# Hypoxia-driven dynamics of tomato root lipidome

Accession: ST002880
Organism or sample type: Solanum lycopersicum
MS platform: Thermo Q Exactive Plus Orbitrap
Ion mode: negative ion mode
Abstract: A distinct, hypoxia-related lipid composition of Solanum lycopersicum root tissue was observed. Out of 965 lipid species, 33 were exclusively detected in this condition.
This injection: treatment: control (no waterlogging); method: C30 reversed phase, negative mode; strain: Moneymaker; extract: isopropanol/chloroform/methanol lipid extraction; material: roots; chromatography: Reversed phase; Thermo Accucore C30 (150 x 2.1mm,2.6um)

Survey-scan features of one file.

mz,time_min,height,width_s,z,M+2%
117.9349,12.38,3.4e5,5,-,-
710.4667,12.38,2.2e5,7,1,-
664.4773,12.38,1.7e5,6,1,-
596.4897,12.39,2.2e5,8,1,-
112.9800,12.39,9.7e4,10,-,-
771.5183,12.41,9.5e4,12,-,-
835.5587,12.42,9.5e4,9,1,-
113.9248,12.43,2.6e5,4,-,-
113.0230,12.44,1.3e5,13,-,-
231.9313,12.46,2.1e5,64,-,-
112.9445,12.46,8.0e4,9,-,-
973.6105,12.50,2.8e5,7,-,-
756.5633,12.50,7.5e4,6,1,-
975.6171,12.50,6.8e4,7,1,-
113.9248,12.51,2.9e5,5,-,-
112.9802,12.51,1.2e5,13,-,-
859.5343,12.53,3.3e5,7,1,17
974.6142,12.53,1.8e5,7,-,-
130.9277,12.54,1.3e5,9,-,-
112.9460,12.54,1.2e5,10,-,-
113.9875,12.58,4.2e5,18,-,-
101.9323,12.58,2.2e5,46,-,-
776.5449,12.58,1.9e5,10,1,13
798.5288,12.58,9.8e4,8,1,-
158.9674,12.58,6.6e4,14,-,-
130.9276,12.60,1.4e5,3,-,-
114.9885,12.60,9.6e4,20,-,-
213.9101,12.61,8.4e4,14,-,-
873.5497,12.63,9.0e4,7,1,-
149.9357,12.64,4.4e5,36,-,-
101.9323,12.64,2.6e5,10,-,-
117.9177,12.64,2.5e5,25,-,-
160.9782,12.64,1.2e5,18,-,-
146.9265,12.64,7.6e4,20,-,-
115.9236,12.64,7.1e4,23,-,-
156.9800,12.65,5.8e5,18,-,-
226.9781,12.65,2.5e5,14,1,-
764.5232,12.65,1.5e5,12,-,-
130.9277,12.65,1.5e5,3,-,-
786.5737,12.65,1.1e5,7,1,18
145.9256,12.65,7.8e4,20,-,-
199.8503,12.65,7.8e4,13,1,-
159.0391,12.65,6.8e4,15,-,-
158.9813,12.65,6.7e4,18,-,-
173.9253,12.65,6.5e4,24,-,-
113.9248,12.66,4.9e5,13,-,-
683.4659,12.66,2.2e5,14,-,-
118.9228,12.66,2.1e5,18,-,-
134.8934,12.67,2.9e5,15,-,-
259.9006,12.67,1.4e5,13,-,-
134.9205,12.67,9.8e4,18,-,-
194.0815,12.67,8.4e4,45,-,-
220.8770,12.67,8.3e4,52,-,-
840.4713,12.67,6.8e4,7,-,-
772.5136,12.68,4.7e5,10,1,13
133.9223,12.68,3.5e5,32,-,-
200.8582,12.68,2.6e5,12,-,-
114.9327,12.68,2.5e5,18,-,-
112.9802,12.68,1.5e5,19,-,-
146.9206,12.68,1.3e5,17,-,-
739.5406,12.68,1.2e5,8,-,-
112.9874,12.68,1.1e5,20,-,-
201.8583,12.68,6.6e4,12,-,-
142.9278,12.69,3.4e5,29,-,-
131.9144,12.69,1.6e5,18,-,-
145.9300,12.69,1.6e5,19,-,-
684.4694,12.69,9.4e4,14,-,-
256.9063,12.69,8.8e4,12,-,-
765.5266,12.69,7.6e4,12,-,-
189.9203,12.71,3.8e5,18,-,-
134.8934,12.71,3.3e5,5,-,-
160.9173,12.71,1.5e5,17,-,-
303.8985,12.71,8.7e4,14,-,-
219.8781,12.71,8.0e4,65,-,-
784.5137,12.72,2.2e5,9,1,-
113.0234,12.72,1.6e5,5,-,-
130.9277,12.72,1.4e5,6,-,-
112.9446,12.72,1.1e5,3,-,-
118.9351,12.72,7.8e4,20,-,-
158.9677,12.72,7.5e4,10,-,-
752.5239,12.73,5.4e5,15,1,12
793.5144,12.73,2.1e5,8,1,14
117.9350,12.74,5.4e5,5,-,-
112.9455,12.75,1.2e5,4,-,-
103.0386,12.75,1.0e5,20,-,-
248.9603,12.77,6.5e4,3,-,-
764.5459,12.78,1.6e5,14,1,14
113.0227,12.80,1.1e5,2,-,-
113.0232,12.83,1.0e5,5,-,-
951.4902,12.85,6.6e4,18,-,-
100.9321,12.90,5.2e5,3,-,-
761.5249,12.98,1.9e5,20,-,-
742.5375,12.99,8.4e4,6,-,-
100.9321,13.00,4.3e5,5,-,-
113.0230,13.00,7.8e4,2,-,-
891.5448,13.06,6.8e4,4,1,-
688.4921,13.08,5.3e5,7,1,-
767.5314,13.08,8.8e4,7,1,24
100.9321,13.10,5.9e5,6,-,-
113.9875,13.10,2.0e5,3,-,-
797.5424,13.10,1.3e5,9,1,-
117.9350,13.12,2.1e5,5,-,-
112.9803,13.13,8.6e4,9,-,-
112.9804,13.15,9.1e4,8,-,-
149.9357,13.16,3.9e5,10,-,-
113.9875,13.16,2.9e5,3,-,-
831.5858,13.16,1.0e5,10,-,-
146.9224,13.17,1.7e5,51,-,-
113.9875,13.18,2.9e5,3,-,-
113.0231,13.18,1.3e5,2,-,-
790.5609,13.20,2.5e5,10,1,12
112.9809,13.22,1.2e5,9,-,-
397.3687,13.23,1.4e5,11,1,-
112.9452,13.23,1.2e5,16,-,-
565.5098,13.23,7.3e4,9,1,-
835.5346,13.24,5.7e5,8,1,16
592.5288,13.24,1.2e5,13,1,11
529.5307,13.24,9.3e4,7,1,-
600.5211,13.25,9.2e4,8,-,-
574.5324,13.27,5.3e5,8,-,-
113.9875,13.27,3.3e5,4,-,-
642.5201,13.27,1.6e5,15,-,-
113.9248,13.28,2.4e5,14,-,-
987.6263,13.28,1.5e5,8,1,24
112.9874,13.28,1.0e5,7,-,-
688.5111,13.28,8.1e4,7,-,-
798.6078,13.29,2.4e5,16,1,-
717.4717,13.29,2.3e5,14,1,14
112.9802,13.29,1.2e5,11,-,-
226.9780,13.29,1.1e5,10,-,-
812.5455,13.29,8.0e4,10,-,-
131.9144,13.29,7.7e4,21,1,-
112.9465,13.29,6.5e4,8,-,-
142.9278,13.30,1.8e5,28,-,-
113.0228,13.30,1.5e5,6,-,-
160.9173,13.31,7.2e4,13,-,-
116.9195,13.32,5.9e5,22,1,-
797.6045,13.32,5.3e5,16,-,-
149.9357,13.32,4.4e5,14,-,-
113.9875,13.32,3.6e5,10,-,-
117.9350,13.32,3.5e5,13,-,-
212.9103,13.32,3.1e5,18,-,-
113.9248,13.32,2.4e5,10,-,-
146.9222,13.32,1.3e5,6,-,-
258.9007,13.32,1.2e5,15,-,-
786.5737,13.32,7.8e4,6,1,-
112.9808,13.33,1.3e5,5,-,-
697.4817,13.33,8.0e4,12,1,-
580.4946,13.35,1.2e5,7,1,13
134.8936,13.37,2.1e5,3,-,-
113.0233,13.37,1.1e5,5,-,-
146.9222,13.39,1.2e5,4,-,-
814.4338,13.44,2.0e5,15,-,-
807.5301,13.44,1.4e5,6,1,16
863.4373,13.45,1.0e5,17,1,-
136.8904,13.45,7.2e4,20,-,-
598.5051,13.46,9.5e4,7,-,-
146.9221,13.48,1.2e5,4,-,-
116.9196,13.49,5.2e5,2,-,-
113.9248,13.50,2.2e5,7,-,-
149.9357,13.51,3.6e5,11,-,-
134.8934,13.51,2.3e5,14,-,-
854.5923,13.51,1.4e5,12,1,-
113.0229,13.53,9.2e4,6,-,-
116.9196,13.54,4.3e5,2,-,-
146.9222,13.54,1.2e5,7,-,-
103.0386,13.54,1.0e5,49,-,-
714.4421,13.54,1.3e5,17,-,-
718.5200,13.54,6.6e4,16,1,-
714.4559,13.55,9.3e4,12,1,-
713.8911,13.57,6.6e4,3,1,-
815.4359,13.58,1.1e5,16,-,-
116.9196,13.61,4.0e5,3,-,-
113.0230,13.65,1.3e5,4,-,-
113.9875,13.66,2.7e5,7,-,-
112.9799,13.67,7.4e4,7,-,-
112.9804,13.69,8.1e4,8,-,-
747.5186,13.70,5.1e5,15,1,12
112.9803,13.74,9.1e4,8,-,-
100.9321,13.74,5.8e5,4,-,-
773.5342,13.75,2.0e5,15,1,15
828.5765,13.78,5.7e5,14,1,-
862.5536,13.78,2.0e5,9,-,-
146.9225,13.80,1.3e5,16,-,-
861.5502,13.81,4.0e5,9,-,-
112.9804,13.81,8.8e4,9,-,-
863.5564,13.81,6.6e4,9,1,-
975.6264,13.81,2.1e5,14,1,23
830.5831,13.81,8.1e4,14,-,-
248.9603,13.82,8.5e4,11,-,-
801.5486,13.82,8.0e4,17,-,-
117.9350,13.85,4.1e5,8,-,-
800.5453,13.85,1.8e5,18,-,-
103.0386,13.85,9.5e4,14,-,-
811.5584,13.85,6.8e4,7,1,-
112.9459,13.87,1.1e5,5,-,-
987.6265,13.87,1.0e5,7,1,19
134.8934,13.88,2.4e5,2,-,-
113.9249,13.89,2.6e5,6,-,-
142.9278,13.89,2.0e5,7,-,-
